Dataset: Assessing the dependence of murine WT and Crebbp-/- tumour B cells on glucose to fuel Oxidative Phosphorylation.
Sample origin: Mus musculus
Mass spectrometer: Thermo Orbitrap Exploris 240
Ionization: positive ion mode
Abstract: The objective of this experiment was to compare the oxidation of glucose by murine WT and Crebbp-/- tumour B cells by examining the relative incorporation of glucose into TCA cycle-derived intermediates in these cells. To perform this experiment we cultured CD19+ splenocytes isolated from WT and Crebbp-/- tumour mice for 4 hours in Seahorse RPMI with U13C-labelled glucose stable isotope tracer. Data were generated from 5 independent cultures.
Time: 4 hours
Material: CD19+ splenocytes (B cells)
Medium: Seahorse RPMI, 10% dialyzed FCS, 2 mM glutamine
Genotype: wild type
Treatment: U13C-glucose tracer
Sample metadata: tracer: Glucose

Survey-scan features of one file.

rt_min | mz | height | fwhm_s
2.51 | 680.481 | 4.4e4 | 36
2.53 | 151.131 | 2.1e5 | 17
2.53 | 265.118 | 1.3e5 | 25
2.53 | 255.196 | 1.2e5 | 43
2.53 | 331.202 | 1.1e5 | 31
2.53 | 212.143 | 1.0e5 | 28
2.53 | 283.165 | 7.6e4 | 27
2.53 | 211.133 | 6.3e4 | 32
2.53 | 570.458 | 6.0e4 | 30
2.53 | 336.311 | 5.6e4 | 21
2.53 | 271.118 | 5.4e4 | 12
2.53 | 361.212 | 4.3e4 | 19
2.54 | 125.082 | 3.2e5 | 6
2.54 | 137.115 | 2.2e5 | 15
2.54 | 86.084 | 1.8e5 | 6
2.54 | 128.082 | 1.7e5 | 9
2.54 | 115.087 | 1.5e5 | 6
2.54 | 142.098 | 1.2e5 | 6
2.54 | 153.114 | 1.2e5 | 6
2.54 | 151.098 | 1.1e5 | 6
2.54 | 111.092 | 1.1e5 | 13
2.54 | 82.053 | 1.0e5 | 55
2.54 | 139.098 | 9.3e4 | 6
2.54 | 238.092 | 9.2e4 | 25
2.54 | 99.092 | 8.0e4 | 6
2.54 | 178.109 | 7.6e4 | 7
2.54 | 138.103 | 7.3e4 | 6
2.54 | 136.087 | 7.3e4 | 6
2.54 | 114.066 | 7.0e4 | 7
2.54 | 257.165 | 6.0e4 | 27
2.54 | 405.223 | 5.7e4 | 14
2.54 | 478.171 | 5.5e4 | 29
2.54 | 144.077 | 5.3e4 | 6
2.56 | 811.669 | 3.6e5 | 17
2.56 | 195.123 | 3.0e5 | 14
2.56 | 101.035 | 2.8e5 | 6
2.56 | 394.353 | 1.7e5 | 26
2.56 | 146.084 | 1.4e5 | 11
2.56 | 241.180 | 1.3e5 | 40
2.56 | 370.186 | 1.2e5 | 15
